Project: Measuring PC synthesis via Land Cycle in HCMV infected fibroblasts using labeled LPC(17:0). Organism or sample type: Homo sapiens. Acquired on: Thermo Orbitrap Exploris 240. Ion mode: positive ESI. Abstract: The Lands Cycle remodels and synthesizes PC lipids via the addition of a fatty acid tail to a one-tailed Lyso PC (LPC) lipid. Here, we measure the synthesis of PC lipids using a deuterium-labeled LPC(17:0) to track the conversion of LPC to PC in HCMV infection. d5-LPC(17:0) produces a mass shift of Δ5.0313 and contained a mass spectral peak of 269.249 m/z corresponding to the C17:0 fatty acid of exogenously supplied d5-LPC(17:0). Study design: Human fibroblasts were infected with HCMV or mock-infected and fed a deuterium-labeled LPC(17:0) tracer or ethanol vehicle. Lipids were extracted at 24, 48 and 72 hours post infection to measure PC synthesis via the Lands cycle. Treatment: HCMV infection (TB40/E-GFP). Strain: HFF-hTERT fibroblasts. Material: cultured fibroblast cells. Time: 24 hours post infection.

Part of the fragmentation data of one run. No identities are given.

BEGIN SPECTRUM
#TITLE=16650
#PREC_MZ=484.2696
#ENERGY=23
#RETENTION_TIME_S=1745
#m/z  Intensity
484.2765  30
291.7536  23
272.2922  20
202.0775  100
END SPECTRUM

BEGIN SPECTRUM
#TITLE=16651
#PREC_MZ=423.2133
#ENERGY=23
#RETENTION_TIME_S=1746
#m/z  Intensity
423.2143  100
256.9288  12
212.8148  9
202.0776  32
198.0808  12
191.1937  11
174.0163  10
155.9830  12
144.9286  10
84.0298  10
END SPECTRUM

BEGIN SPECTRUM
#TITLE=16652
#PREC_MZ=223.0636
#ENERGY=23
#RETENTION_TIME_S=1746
#m/z  Intensity
223.0636  100
202.0776  46
178.8584  9
117.8806  9
79.9874  8
76.8723  9
END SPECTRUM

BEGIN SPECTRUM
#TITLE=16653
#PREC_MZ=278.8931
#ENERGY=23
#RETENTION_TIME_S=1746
#m/z  Intensity
251.4033  17
202.0781  100
174.2578  17
125.7007  17
108.5892  26
73.1141  20
60.2556  19
55.3145  15
END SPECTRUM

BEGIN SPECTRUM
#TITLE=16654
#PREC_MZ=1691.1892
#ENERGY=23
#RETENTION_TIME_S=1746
#m/z  Intensity
1102.1711  26
407.4297  18
387.6552  21
325.2553  22
202.0775  100
END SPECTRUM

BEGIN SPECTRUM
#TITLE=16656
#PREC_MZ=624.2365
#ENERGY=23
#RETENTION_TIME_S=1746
#m/z  Intensity
533.5234  26
482.7961  21
369.1229  35
342.3245  24
341.7694  24
302.3384  22
244.8801  26
221.0842  39
202.0782  100
101.0695  24
END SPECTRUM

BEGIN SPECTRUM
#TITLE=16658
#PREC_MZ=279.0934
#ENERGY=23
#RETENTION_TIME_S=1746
#m/z  Intensity
279.0930  100
202.0786  99
88.8729  20
73.9797  21
66.8917  19
END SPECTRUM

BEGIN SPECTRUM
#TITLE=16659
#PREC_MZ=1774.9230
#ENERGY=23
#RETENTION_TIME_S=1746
#m/z  Intensity
1639.7781  31
1157.0372  25
960.1647  26
862.3719  25
592.3442  28
471.9620  28
282.2557  24
269.0483  26
225.5387  25
202.0779  100
END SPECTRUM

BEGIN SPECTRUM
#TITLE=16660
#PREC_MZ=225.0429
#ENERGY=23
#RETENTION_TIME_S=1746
#m/z  Intensity
225.0429  81
202.0775  100
198.0257  20
122.0081  24
97.0256  20
88.9781  19
87.1158  20
END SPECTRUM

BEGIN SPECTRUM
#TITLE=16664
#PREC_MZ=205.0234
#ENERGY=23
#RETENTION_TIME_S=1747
#m/z  Intensity
205.0232  100
202.0780  35
163.9351  9
93.9209  9
88.9782  15
57.0758  9
END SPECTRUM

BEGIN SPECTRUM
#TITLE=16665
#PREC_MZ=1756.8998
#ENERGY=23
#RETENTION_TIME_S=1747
#m/z  Intensity
1618.7142  28
718.3929  27
364.6204  28
202.0782  100
157.8246  24
END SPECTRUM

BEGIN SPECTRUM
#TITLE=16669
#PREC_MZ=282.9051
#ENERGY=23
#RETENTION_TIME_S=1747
#m/z  Intensity
202.0777  100
157.0844  16
55.0462  19
53.8944  19
END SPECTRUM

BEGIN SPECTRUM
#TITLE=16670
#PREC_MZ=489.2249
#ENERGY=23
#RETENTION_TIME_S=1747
#m/z  Intensity
489.2242  100
423.4614  7
359.7083  6
349.7285  6
331.2793  7
295.7444  6
204.0786  6
203.0821  9
202.0780  34
51.9777  6
END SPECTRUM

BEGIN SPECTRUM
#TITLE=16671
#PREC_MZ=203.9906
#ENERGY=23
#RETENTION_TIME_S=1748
#m/z  Intensity
203.9907  100
202.0777  50
88.9781  15
END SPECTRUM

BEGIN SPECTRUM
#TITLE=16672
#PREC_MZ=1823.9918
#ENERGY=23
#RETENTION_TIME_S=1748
#m/z  Intensity
1498.5427  34
1375.4369  36
997.9875  32
657.0344  34
647.0401  31
468.8810  32
456.6910  30
430.8281  34
202.0778  100
185.8466  35
END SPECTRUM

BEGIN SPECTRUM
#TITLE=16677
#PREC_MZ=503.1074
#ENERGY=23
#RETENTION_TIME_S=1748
#m/z  Intensity
494.8760  20
480.3181  19
415.0375  51
325.9987  19
299.0620  100
281.0501  28
202.0780  94
167.0554  31
149.0448  49
54.0375  19
END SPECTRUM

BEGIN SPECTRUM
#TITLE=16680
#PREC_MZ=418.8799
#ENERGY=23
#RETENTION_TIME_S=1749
#m/z  Intensity
299.1015  19
203.0813  19
202.0773  100
187.9882  16
139.1638  17
112.0306  20
80.8932  20
END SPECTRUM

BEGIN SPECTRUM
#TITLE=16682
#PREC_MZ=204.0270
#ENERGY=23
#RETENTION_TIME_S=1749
#m/z  Intensity
204.0268  100
202.0774  62
179.9401  14
137.9376  15
END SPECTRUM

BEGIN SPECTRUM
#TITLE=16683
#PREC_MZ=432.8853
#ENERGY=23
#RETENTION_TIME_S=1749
#m/z  Intensity
314.0344  17
278.8621  21
202.0778  100
195.1578  19
140.9742  18
83.9072  19
53.0831  18
END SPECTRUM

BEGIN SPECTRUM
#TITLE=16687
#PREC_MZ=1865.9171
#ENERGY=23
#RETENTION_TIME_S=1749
#m/z  Intensity
1490.9167  32
1197.5333  29
505.0978  31
461.4809  28
378.5633  27
202.0780  100
174.1595  27
159.1517  26
END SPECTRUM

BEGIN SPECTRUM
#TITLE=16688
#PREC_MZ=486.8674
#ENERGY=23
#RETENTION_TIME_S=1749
#m/z  Intensity
399.3189  19
262.9295  19
202.0775  100
126.9963  20
110.8848  23
103.0092  20
96.8885  19
END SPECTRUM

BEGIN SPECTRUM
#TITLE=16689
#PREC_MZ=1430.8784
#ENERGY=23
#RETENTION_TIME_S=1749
#m/z  Intensity
805.4701  28
754.9811  25
689.4303  25
669.3321  28
469.9061  28
339.8651  24
329.1674  25
227.2219  22
202.0776  100
END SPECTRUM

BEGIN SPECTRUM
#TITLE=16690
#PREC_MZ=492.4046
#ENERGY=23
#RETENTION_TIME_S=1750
#m/z  Intensity
341.9524  23
294.3420  21
232.7389  21
202.0780  100
198.9708  20
57.0633  23
END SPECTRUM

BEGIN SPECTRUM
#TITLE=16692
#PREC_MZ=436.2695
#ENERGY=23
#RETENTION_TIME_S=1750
#m/z  Intensity
203.0817  33
202.0781  100
157.8238  28
51.9667  26
END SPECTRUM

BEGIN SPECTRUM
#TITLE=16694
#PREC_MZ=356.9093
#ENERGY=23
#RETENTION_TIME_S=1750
#m/z  Intensity
287.0064  25
267.9919  19
220.0965  17
202.0780  100
55.0499  19
53.0077  17
END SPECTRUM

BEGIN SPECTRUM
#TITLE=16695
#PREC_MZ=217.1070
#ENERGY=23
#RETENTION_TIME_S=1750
#m/z  Intensity
217.1066  100
202.0776  83
155.0704  28
117.8990  15
82.1103  16
78.9214  15
74.0689  15
END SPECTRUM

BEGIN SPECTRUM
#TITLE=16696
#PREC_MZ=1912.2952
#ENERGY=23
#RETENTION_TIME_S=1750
#m/z  Intensity
970.1131  24
369.2591  24
299.1508  24
202.0780  100
178.1480  23
END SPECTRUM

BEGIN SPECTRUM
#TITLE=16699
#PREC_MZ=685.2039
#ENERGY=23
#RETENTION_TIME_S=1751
#m/z  Intensity
432.0855  100
431.0868  88
430.0906  52
361.0257  45
357.0686  44
356.0708  39
355.0703  34
240.0965  26
202.0777  84
88.9781  28
END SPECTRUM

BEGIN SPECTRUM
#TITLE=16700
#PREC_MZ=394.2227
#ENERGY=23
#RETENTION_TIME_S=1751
#m/z  Intensity
203.0833  26
202.0781  100
113.0266  25
72.0792  24
END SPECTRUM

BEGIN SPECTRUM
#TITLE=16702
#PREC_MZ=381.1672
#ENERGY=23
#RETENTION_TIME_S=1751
#m/z  Intensity
381.1668  100
202.0774  34
153.9182  5
127.0563  5
110.9869  7
101.8554  5
74.9784  6
END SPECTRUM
